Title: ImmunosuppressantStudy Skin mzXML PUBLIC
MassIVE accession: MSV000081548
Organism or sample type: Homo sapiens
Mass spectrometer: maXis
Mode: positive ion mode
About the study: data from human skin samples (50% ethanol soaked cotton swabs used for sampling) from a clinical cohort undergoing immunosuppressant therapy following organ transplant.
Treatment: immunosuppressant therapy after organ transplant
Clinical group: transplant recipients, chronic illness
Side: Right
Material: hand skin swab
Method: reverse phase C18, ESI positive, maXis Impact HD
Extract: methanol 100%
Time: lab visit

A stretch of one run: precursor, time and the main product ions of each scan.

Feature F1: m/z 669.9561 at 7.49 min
MZ	Intensity
89.058	34
117.091	19
133.085	100
177.112	58
184.073	51
221.138	35
283.176	18
333.190	35
377.214	39
421.242	20

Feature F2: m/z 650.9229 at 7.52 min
MZ	Intensity
133.085	18
177.111	10
184.073	47
289.158	11
333.186	15
378.224	10
573.432	17
613.334	9
648.412	11
650.923	100

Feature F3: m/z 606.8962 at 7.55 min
MZ	Intensity
89.061	9
133.085	17
177.110	13
289.168	11
333.190	17
367.208	9
377.217	25
485.347	9
529.407	19
606.894	100

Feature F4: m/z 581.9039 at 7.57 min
MZ	Intensity
89.058	48
133.086	100
177.111	81
221.138	26
267.120	27
283.174	25
377.213	61
421.241	31
579.387	50
580.393	34

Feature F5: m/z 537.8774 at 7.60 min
MZ	Intensity
89.059	33
131.070	14
133.085	100
177.112	40
283.177	14
289.160	21
333.187	39
377.216	50
421.241	16
525.284	26

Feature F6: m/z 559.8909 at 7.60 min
MZ	Intensity
89.060	49
133.086	100
134.087	44
177.112	43
301.217	40
347.261	51
377.215	78
378.221	51
419.229	38
557.381	42

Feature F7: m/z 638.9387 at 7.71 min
MZ	Intensity
89.059	36
133.086	100
177.112	88
221.140	31
333.188	42
377.213	27
421.236	25
635.919	28
636.421	39
637.435	30

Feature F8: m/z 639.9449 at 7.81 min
MZ	Intensity
89.058	43
111.115	18
133.085	100
177.112	73
221.141	18
283.176	26
289.164	18
333.186	36
377.213	37
421.238	30

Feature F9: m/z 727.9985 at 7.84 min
MZ	Intensity
89.060	53
133.086	83
177.112	100
178.117	18
188.102	27
221.139	30
283.177	37
333.190	39
341.339	18
377.212	48

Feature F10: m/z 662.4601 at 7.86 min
MZ	Intensity
89.059	65
133.085	100
177.111	75
188.104	29
221.137	37
283.175	37
333.188	49
377.213	49
421.238	28
657.363	35

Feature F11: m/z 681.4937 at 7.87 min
MZ	Intensity
89.059	37
133.086	100
166.088	15
177.111	83
221.138	16
283.176	19
333.190	28
377.215	26
421.241	19
679.469	15

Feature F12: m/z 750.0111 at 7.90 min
MZ	Intensity
89.059	45
133.086	100
144.077	17
166.089	16
177.112	68
221.139	25
283.175	21
333.191	24
377.215	30
421.241	16

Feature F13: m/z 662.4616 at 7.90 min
MZ	Intensity
89.059	62
117.090	31
133.086	100
177.112	93
184.074	64
221.137	37
333.189	36
377.215	24
378.215	21
421.239	24

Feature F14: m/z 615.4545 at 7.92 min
MZ	Intensity
89.060	40
133.086	100
177.112	54
221.136	21
333.192	22
375.205	18
377.217	17
425.342	28
426.350	17
613.340	18

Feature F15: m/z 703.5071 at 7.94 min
MZ	Intensity
89.059	48
117.091	28
133.085	94
134.089	24
177.111	100
221.137	29
283.176	37
333.186	46
377.214	40
421.238	35

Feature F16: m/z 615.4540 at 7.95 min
MZ	Intensity
89.059	40
117.090	32
133.086	99
177.113	100
221.138	65
283.175	29
333.190	32
377.213	25
421.240	25
425.339	63

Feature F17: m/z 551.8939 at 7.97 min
MZ	Intensity
89.059	33
133.086	100
177.111	56
221.139	16
283.175	16
333.188	25
375.199	15
377.216	29
421.240	17
515.358	14

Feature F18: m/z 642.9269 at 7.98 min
MZ	Intensity
89.059	3
133.086	9
177.113	8
188.104	3
221.139	3
283.176	3
333.188	5
377.214	6
421.240	4
642.926	100

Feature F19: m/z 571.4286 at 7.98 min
MZ	Intensity
89.059	82
133.086	100
175.098	22
177.113	88
221.138	29
283.177	20
333.194	24
377.215	42
421.241	24
569.315	24

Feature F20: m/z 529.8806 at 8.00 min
MZ	Intensity
89.059	44
133.086	100
177.111	62
221.140	24
283.173	33
333.188	31
377.215	41
419.227	29
525.286	75
526.293	29

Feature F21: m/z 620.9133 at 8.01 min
MZ	Intensity
89.059	4
133.086	8
144.078	3
177.111	7
333.189	6
377.213	5
421.242	3
540.005	5
613.340	2
620.912	100

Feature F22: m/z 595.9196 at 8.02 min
MZ	Intensity
89.059	44
133.085	100
177.112	94
188.103	18
221.138	26
283.176	21
333.188	27
377.214	41
421.241	25
569.311	22

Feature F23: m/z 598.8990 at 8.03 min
MZ	Intensity
89.058	6
133.085	9
177.111	9
283.175	4
333.189	7
334.190	3
377.215	8
421.242	8
569.315	3
598.898	100

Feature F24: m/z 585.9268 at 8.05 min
MZ	Intensity
95.086	38
133.085	70
177.112	60
377.215	29
463.248	28
554.367	100
554.869	100
555.372	33
583.899	38
584.364	32

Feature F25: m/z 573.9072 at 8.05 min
MZ	Intensity
89.059	94
133.085	100
177.112	72
221.138	32
283.173	38
333.188	35
377.216	53
421.242	24
525.285	23
569.314	32

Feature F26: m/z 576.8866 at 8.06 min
MZ	Intensity
89.059	4
133.085	8
177.110	8
333.189	5
377.214	5
421.241	4
441.318	3
569.314	6
570.317	4
576.885	100

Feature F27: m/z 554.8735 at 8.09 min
MZ	Intensity
89.058	6
133.087	9
177.112	9
289.161	5
333.190	11
377.215	6
399.277	4
525.288	5
551.629	6
554.872	100

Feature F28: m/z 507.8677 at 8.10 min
MZ	Intensity
89.059	35
133.086	100
177.112	58
221.138	17
333.188	26
377.215	34
421.239	24
437.232	15
481.261	41
485.342	16

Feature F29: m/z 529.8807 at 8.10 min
MZ	Intensity
89.059	85
102.067	31
133.085	100
177.112	98
333.191	44
377.213	78
421.242	70
481.264	28
485.347	33
525.287	74

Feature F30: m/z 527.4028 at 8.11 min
MZ	Intensity
89.060	55
117.090	26
133.086	100
155.101	22
177.113	61
221.136	24
333.189	35
377.213	46
421.235	25
525.294	29

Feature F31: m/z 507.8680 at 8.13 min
MZ	Intensity
89.058	44
133.086	100
177.113	73
283.177	29
333.189	36
375.198	36
377.215	51
421.237	39
457.312	30
481.263	54

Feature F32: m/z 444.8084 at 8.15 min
MZ	Intensity
91.052	61
95.084	81
97.063	89
111.115	74
137.096	65
148.125	70
151.147	68
160.127	61
177.088	65
444.808	100

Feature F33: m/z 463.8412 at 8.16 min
MZ	Intensity
89.059	45
133.086	100
134.093	42
149.022	41
177.110	86
201.171	52
377.214	57
399.272	56
437.234	92
438.246	45

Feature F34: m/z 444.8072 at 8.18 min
MZ	Intensity
121.102	74
131.085	78
145.103	63
161.097	55
161.128	62
211.143	45
241.197	54
247.244	100
297.139	55
427.358	49

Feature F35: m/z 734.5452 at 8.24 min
MZ	Intensity
111.114	1
133.086	1
151.088	1
199.173	1
489.365	1
599.419	1
732.269	2
732.462	3
734.546	100

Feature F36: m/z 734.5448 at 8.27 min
MZ	Intensity
120.089	6
217.111	6
227.198	5
374.199	6
477.333	6
599.424	7
716.470	5
731.463	6
731.508	8
734.549	100

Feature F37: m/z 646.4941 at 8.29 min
MZ	Intensity
227.203	9
255.233	5
283.234	2
291.189	2
317.171	3
345.210	2
347.216	3
643.460	3
644.461	3
646.494	100

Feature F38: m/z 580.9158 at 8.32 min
MZ	Intensity
89.059	91
133.083	100
177.115	97
333.184	66
427.299	71
485.338	80
487.331	68
563.388	69
578.664	94
579.412	78

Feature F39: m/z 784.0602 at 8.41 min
MZ	Intensity
117.091	38
175.135	30
184.071	53
227.199	100
233.175	50
255.232	96
447.293	78
505.334	29
621.427	27
679.456	33

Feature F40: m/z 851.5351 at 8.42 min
MZ	Intensity
133.085	7
227.200	33
228.206	9
255.232	52
256.234	16
283.264	14
481.263	7
525.280	10
849.554	8
851.537	100

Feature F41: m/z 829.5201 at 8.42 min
MZ	Intensity
89.060	6
199.169	6
227.199	40
228.205	11
255.232	44
256.237	10
437.242	5
481.254	5
827.556	8
829.520	100

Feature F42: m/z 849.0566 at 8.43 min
MZ	Intensity
171.141	12
199.171	15
227.124	12
227.200	100
228.202	24
255.231	86
256.233	23
375.213	12
481.262	15
847.527	16

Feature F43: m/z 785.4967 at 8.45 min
MZ	Intensity
117.092	15
124.087	9
183.173	8
211.138	8
227.201	61
228.202	12
255.231	51
437.227	7
505.336	8
785.495	100

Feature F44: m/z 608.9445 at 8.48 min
MZ	Intensity
133.087	89
177.109	75
227.200	100
233.175	44
369.258	55
377.216	54
419.228	50
421.248	47
487.323	46
606.440	42

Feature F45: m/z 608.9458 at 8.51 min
MZ	Intensity
111.119	43
133.086	82
151.110	40
154.099	37
173.153	100
215.147	38
427.306	41
569.311	55
606.440	47
607.414	45

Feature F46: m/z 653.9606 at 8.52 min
MZ	Intensity
89.059	61
117.091	58
133.086	77
144.080	54
147.120	45
166.086	47
177.112	76
178.117	50
184.074	100
652.455	62

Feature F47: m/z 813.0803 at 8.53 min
MZ	Intensity
117.091	95
175.134	75
291.218	74
389.249	100
447.295	84
505.339	70
563.378	62
564.384	65
621.419	72
737.502	62

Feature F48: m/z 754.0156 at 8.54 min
MZ	Intensity
87.043	100
88.049	21
117.089	22
145.087	29
177.101	18
203.129	25
261.166	33
475.292	20
649.426	19
751.497	19

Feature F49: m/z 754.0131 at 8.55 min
MZ	Intensity
87.044	100
101.096	25
117.095	23
133.084	29
203.130	39
233.175	31
256.237	22
261.163	41
707.463	23
719.455	30

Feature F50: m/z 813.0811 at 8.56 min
MZ	Intensity
117.093	100
186.122	32
313.198	31
371.241	45
389.251	80
447.294	58
505.335	38
621.419	39
622.422	42
737.504	54

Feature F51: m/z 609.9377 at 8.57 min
MZ	Intensity
89.059	100
117.090	45
133.084	80
151.111	42
173.151	48
177.108	69
199.092	52
289.165	43
377.211	60
607.445	71

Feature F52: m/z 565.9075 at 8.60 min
MZ	Intensity
89.059	35
133.085	33
177.113	30
282.279	100
283.285	29
299.310	46
310.310	82
377.217	27
563.369	34
563.417	32

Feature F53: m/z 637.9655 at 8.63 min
MZ	Intensity
87.043	65
115.111	62
133.084	58
173.153	100
233.236	38
371.243	49
375.302	38
634.923	56
635.440	45
636.453	51

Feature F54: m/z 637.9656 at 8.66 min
MZ	Intensity
115.110	31
117.088	46
173.154	100
281.103	31
283.258	48
311.219	33
411.357	31
429.293	43
543.384	31
635.426	43

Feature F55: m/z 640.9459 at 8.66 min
MZ	Intensity
91.073	4
115.113	6
117.091	8
173.152	5
214.157	4
275.169	6
411.364	4
485.358	5
637.455	4
640.944	100

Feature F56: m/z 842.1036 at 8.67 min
MZ	Intensity
117.091	69
175.133	100
233.176	64
331.210	38
389.250	70
447.292	58
505.334	50
563.379	51
621.414	58
795.547	40

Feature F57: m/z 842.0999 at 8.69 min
MZ	Intensity
115.077	69
117.092	82
233.175	100
389.252	67
447.294	53
505.334	89
563.375	58
621.416	60
679.459	48
737.499	50

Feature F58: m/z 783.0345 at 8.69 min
MZ	Intensity
87.043	100
87.062	21
145.087	28
175.137	32
184.074	50
203.129	44
221.135	23
261.168	41
313.276	27
781.521	40

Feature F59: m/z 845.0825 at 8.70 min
MZ	Intensity
389.250	15
447.294	16
448.291	9
505.332	12
563.376	11
621.417	12
680.463	10
842.566	9
843.576	12
845.082	100

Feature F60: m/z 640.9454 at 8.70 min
MZ	Intensity
115.112	9
165.094	7
177.111	7
284.194	7
371.235	7
387.239	7
411.369	8
423.221	7
507.399	7
640.946	100
